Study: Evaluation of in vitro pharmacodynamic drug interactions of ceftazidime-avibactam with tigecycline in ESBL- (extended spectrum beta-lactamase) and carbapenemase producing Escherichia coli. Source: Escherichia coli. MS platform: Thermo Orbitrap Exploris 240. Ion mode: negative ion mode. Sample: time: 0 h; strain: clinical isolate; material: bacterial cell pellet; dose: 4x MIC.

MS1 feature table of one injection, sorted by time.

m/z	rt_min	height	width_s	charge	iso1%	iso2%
188.9845	11.51	7.7e4	4	-	-	-
136.0438	11.53	1.2e6	2	-	-	-
315.0813	11.53	9.1e5	5	1	11	-
320.0980	11.53	7.8e5	5	1	7	-
168.0280	11.53	4.5e5	8	1	7	-
98.0249	11.53	2.9e5	11	-	-	-
337.0633	11.53	2.5e5	6	-	-	-
342.0802	11.53	2.3e5	6	-	-	-
133.0144	11.53	2.3e5	19	-	-	-
173.0447	11.53	2.2e5	7	-	-	-
359.0454	11.53	8.3e4	6	-	-	-
375.0195	11.53	7.3e4	6	-	-	-
61.0181	11.54	2.1e6	4	-	-	-
364.0622	11.54	7.7e4	5	-	-	-
245.1144	11.55	1.5e5	8	-	-	-
146.0506	11.55	1.3e5	6	-	-	-
205.0355	11.55	7.6e4	12	-	-	-
61.0182	11.56	2.2e6	4	-	-	-
231.0236	11.56	1.3e5	5	-	-	-
102.0383	11.56	1.1e5	11	-	-	-
163.0403	11.57	4.7e5	6	1	10	-
305.0790	11.57	2.7e5	4	-	-	-
135.0405	11.57	2.1e5	3	-	-	-
91.0554	11.57	1.4e5	6	-	-	-
310.0958	11.57	1.2e5	4	-	-	-
304.9793	11.57	1.1e5	19	-	-	-
218.9424	11.57	1.1e5	11	-	-	-
181.0508	11.58	1.5e5	6	-	-	-
103.0038	11.58	8.1e4	23	-	-	-
116.9287	11.59	3.8e5	3	-	-	-
61.0182	11.60	2.1e6	10	-	-	-
134.8948	11.60	2.0e6	13	-	-	-
132.0304	11.60	6.0e5	6	-	-	-
155.0019	11.60	4.9e5	13	-	-	-
83.0252	11.60	3.6e5	43	-	-	-
165.0195	11.60	3.6e5	36	1	12	-
91.0506	11.60	2.6e5	8	-	-	-
235.9691	11.60	2.2e5	6	-	-	-
180.9910	11.60	2.0e5	8	-	-	-
132.9004	11.60	1.0e5	15	-	-	-
127.9721	11.60	7.4e4	4	-	-	-
136.8918	11.61	6.5e5	9	-	-	-
311.0507	11.61	9.6e4	6	-	-	-
145.9827	11.61	8.8e4	6	-	-	-
133.9919	11.61	7.4e4	33	-	-	-
295.0767	11.62	4.9e5	7	-	-	-
218.0469	11.62	9.3e4	10	-	-	-
353.0535	11.62	7.3e4	8	-	-	-
194.9061	11.63	2.3e6	19	-	-	-
236.9530	11.63	5.8e5	24	1	3	2
195.9061	11.63	3.2e5	19	-	-	-
135.8950	11.63	2.2e5	16	1	8	35
88.0405	11.63	7.8e4	28	-	-	-
221.0214	11.64	4.3e5	10	-	-	-
237.9531	11.65	9.0e4	19	-	-	-
240.0289	11.65	8.1e4	11	-	-	-
251.9847	11.67	1.6e5	14	-	-	-
192.9116	11.67	1.1e5	18	-	-	-
146.9662	11.69	3.7e5	8	-	-	-
155.0020	11.70	5.4e5	7	-	-	-
231.0988	11.71	2.1e6	3	1	9	-
136.8919	11.72	5.3e5	6	-	-	-
243.0625	11.72	1.2e5	5	-	-	-
179.0384	11.73	1.6e5	24	-	-	-
357.0038	11.73	8.9e4	4	-	-	-
405.0324	11.73	8.7e4	6	-	-	-
360.9851	11.73	8.5e4	6	-	-	-
156.9913	11.74	4.4e5	4	-	-	-
188.0567	11.74	3.3e5	9	1	7	-
345.0111	11.74	1.5e5	7	-	-	-
239.0676	11.74	1.3e5	5	1	14	-
136.8921	11.78	3.6e5	3	-	-	-
116.9287	11.79	5.8e5	20	-	-	-
117.0195	11.80	6.6e5	3	-	-	-
235.9538	11.80	1.1e5	16	-	-	-
61.0182	11.82	1.9e6	3	-	-	-
73.0296	11.82	5.5e5	6	-	-	-
245.0601	11.82	7.8e4	10	-	-	-
83.0252	11.83	3.6e5	18	-	-	-
210.9319	11.83	7.9e4	14	-	-	-
155.0020	11.84	5.6e5	19	-	-	-
172.9581	11.84	1.9e5	18	-	-	-
313.9313	11.84	9.5e4	14	-	-	-
61.0182	11.86	2.1e6	6	-	-	-
73.0296	11.86	1.6e6	2	-	-	-
146.9661	11.89	1.6e6	10	-	-	-
221.0045	11.90	9.3e4	6	-	-	-
145.0508	11.90	8.8e4	10	-	-	-
276.0524	11.94	8.3e4	8	-	-	-
61.0184	11.95	2.0e6	3	-	-	-
117.0165	11.95	6.0e5	4	1	9	-
117.0025	11.95	4.0e5	3	-	-	-
117.0155	11.95	1.9e5	4	-	-	-
117.0118	11.95	8.5e4	4	-	-	-
117.0148	11.96	1.8e5	4	-	-	-
117.0129	11.96	9.8e4	4	-	-	-
279.0099	11.98	1.9e5	8	-	-	-
316.9659	11.98	1.5e5	9	-	-	-
413.0109	11.98	9.9e4	5	-	-	-
214.9877	11.98	9.2e4	9	-	-	-
